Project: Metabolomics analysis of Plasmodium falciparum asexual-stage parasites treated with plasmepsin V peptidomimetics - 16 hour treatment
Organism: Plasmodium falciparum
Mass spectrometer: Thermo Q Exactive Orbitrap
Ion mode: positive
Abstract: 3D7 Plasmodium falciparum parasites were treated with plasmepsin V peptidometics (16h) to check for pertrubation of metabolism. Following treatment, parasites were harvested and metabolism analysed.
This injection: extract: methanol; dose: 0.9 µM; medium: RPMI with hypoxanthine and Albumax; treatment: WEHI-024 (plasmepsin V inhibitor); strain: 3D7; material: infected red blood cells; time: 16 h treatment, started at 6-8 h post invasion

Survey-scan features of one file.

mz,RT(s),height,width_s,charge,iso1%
121.072,1674,1.3e5,19,-,-
301.141,1674,1.3e5,19,-,-
100.109,1676,1.8e5,18,-,-
475.288,1676,1.7e5,8,-,-
461.855,1677,3.4e5,9,-,-
215.175,1677,3.2e5,8,-,-
340.096,1677,1.6e5,7,-,-
318.899,1680,3.0e5,17,-,-
340.881,1680,2.5e5,25,-,-
404.233,1682,3.8e5,16,-,-
704.502,1682,3.1e5,7,-,-
340.829,1683,2.6e5,9,-,-
465.336,1684,3.8e5,8,-,-
277.730,1684,1.3e5,7,-,-
340.415,1685,1.8e5,17,-,-
373.232,1686,3.2e5,8,-,-
349.263,1687,3.2e5,6,-,-
169.876,1687,1.4e5,31,-,-
383.216,1687,1.2e5,6,-,-
85.189,1688,1.4e5,34,-,-
453.090,1689,3.4e5,21,-,-
435.333,1690,3.5e5,12,-,-
97.684,1690,1.6e5,33,-,-
213.177,1690,1.6e5,19,-,-
340.094,1691,3.1e5,22,-,-
173.081,1692,1.2e5,7,-,-
92.045,1692,1.0e5,6,-,-
100.109,1694,1.5e5,11,-,-
182.154,1694,9.5e4,12,-,-
499.403,1694,3.1e5,9,-,-
342.244,1694,1.7e5,6,-,-
475.827,1695,3.6e5,21,-,-
566.427,1695,3.3e5,32,-,-
143.118,1696,3.2e5,11,-,-
340.427,1696,2.9e5,7,-,-
340.101,1696,2.2e5,9,-,-
226.180,1696,1.5e5,10,-,-
452.358,1697,3.1e5,12,-,-
227.212,1697,2.4e5,7,-,-
453.465,1698,3.3e5,9,-,-
